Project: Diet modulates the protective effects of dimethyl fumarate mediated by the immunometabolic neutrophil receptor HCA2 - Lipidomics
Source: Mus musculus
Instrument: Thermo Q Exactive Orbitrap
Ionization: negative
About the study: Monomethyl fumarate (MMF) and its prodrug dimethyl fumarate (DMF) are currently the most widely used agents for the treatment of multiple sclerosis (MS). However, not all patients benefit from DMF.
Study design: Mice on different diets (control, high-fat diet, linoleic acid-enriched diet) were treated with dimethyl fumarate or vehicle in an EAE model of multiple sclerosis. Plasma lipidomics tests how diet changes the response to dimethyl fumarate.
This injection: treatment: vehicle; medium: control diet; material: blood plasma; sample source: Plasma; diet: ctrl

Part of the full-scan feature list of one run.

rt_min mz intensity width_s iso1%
4.74 601.4134 3.8e4 9 -
4.74 311.2025 3.8e4 13 -
4.74 384.9364 3.8e4 11 -
4.74 397.2276 3.7e4 11 -
4.77 441.0893 3.3e5 13 32
4.77 528.3500 1.4e5 7 35
4.77 381.1750 1.1e5 7 -
4.77 947.5928 8.7e4 13 55
4.77 459.3284 8.7e4 14 35
4.77 559.4725 5.6e4 7 34
4.77 692.4344 5.6e4 8 47
4.77 342.0004 5.1e4 13 -
4.77 763.4363 4.9e4 7 -
4.77 760.5219 4.6e4 15 -
4.77 419.3544 4.6e4 8 -
4.77 695.4487 4.5e4 7 -
4.77 1035.3881 4.4e4 7 -
4.77 1214.6601 4.1e4 5 -
4.77 893.1400 3.7e4 7 -
4.79 708.4910 4.1e5 8 45
4.79 281.2493 1.6e5 13 23
4.79 349.2369 1.3e5 7 -
4.79 440.0817 5.9e4 18 -
4.79 366.2273 5.4e4 8 -
4.79 825.1518 5.3e4 7 -
4.79 757.1641 5.1e4 7 -
4.79 411.2078 5.0e4 8 -
4.79 585.4888 4.6e4 6 -
4.79 689.1764 4.3e4 7 -
4.79 776.4792 4.1e4 6 -
4.82 536.3743 7.7e5 11 30
4.82 622.4113 2.1e5 11 39
4.82 562.3900 1.9e5 11 32
4.82 664.3841 1.5e5 11 34
4.82 732.3719 1.2e5 10 35
4.82 800.3597 9.4e4 11 41
4.82 868.3469 8.7e4 10 40
4.82 936.3349 7.7e4 13 42
4.82 734.5069 6.7e4 8 50
4.82 930.5870 6.6e4 19 -
4.82 1004.3223 6.3e4 10 43
4.82 311.2966 6.1e4 13 -
4.82 729.1817 5.3e4 8 63
4.82 496.9506 4.0e4 47 -
4.85 701.5299 1.5e5 8 47
4.85 632.9264 4.7e4 14 -
4.85 1072.3097 4.1e4 17 39
4.87 880.6199 7.2e4 9 57
4.90 958.5728 2.0e5 10 59
4.90 433.3336 4.6e4 9 -
4.97 760.5205 2.7e5 8 31
5.00 648.4254 2.0e5 8 28
5.00 987.6217 1.5e5 8 44
5.00 659.2391 1.4e5 11 -
5.00 588.4045 1.3e5 8 -
5.00 900.2785 1.2e5 8 -
5.00 686.2570 1.1e5 8 -
5.00 863.2014 1.1e5 11 67
5.00 1029.6766 8.6e4 5 -
5.00 931.1890 7.9e4 11 -
5.00 1091.2075 7.3e4 11 -
5.00 797.2119 5.7e4 9 -
5.00 679.3722 5.0e4 14 -
5.00 931.2709 5.0e4 11 -
5.02 737.2549 7.6e5 11 39
5.02 1021.5861 7.6e5 7 66
5.02 523.2633 6.2e5 11 32
5.02 1089.5734 5.3e5 7 74
5.02 805.2426 5.2e5 11 44
5.02 1157.5612 4.7e5 7 62
5.02 491.3201 4.0e5 11 30
5.02 931.6184 3.4e5 7 68
5.02 1225.5466 3.2e5 7 -
5.02 593.4793 3.1e5 12 36
5.02 941.2179 2.9e5 11 44
5.02 595.2627 2.2e5 11 36
5.02 917.2564 2.2e5 9 -
5.02 781.2816 2.1e5 11 43
5.02 713.2944 1.9e5 8 30
5.02 849.2679 1.8e5 11 36
5.02 1361.5215 1.7e5 7 -
5.02 1294.5356 1.4e5 7 -
5.02 591.2507 1.4e5 11 -
5.02 751.2706 1.3e5 11 -
5.02 968.2639 1.3e5 9 -
5.02 985.2439 1.3e5 12 -
5.02 799.2255 1.2e5 9 -
5.02 663.2505 1.1e5 11 -
5.02 1053.2326 1.1e5 11 -
5.02 781.4705 1.1e5 7 -
5.02 1227.5504 1.0e5 7 -
5.02 1174.5472 9.6e4 5 -
5.02 1145.1803 9.1e4 11 -
5.02 547.3074 8.9e4 7 -
5.02 617.2533 6.8e4 7 -
5.02 685.2421 6.6e4 12 -
5.02 618.2710 6.2e4 12 -
5.02 615.2955 6.1e4 9 -
5.02 1023.2208 6.0e4 11 -
5.02 842.5569 5.5e4 12 -
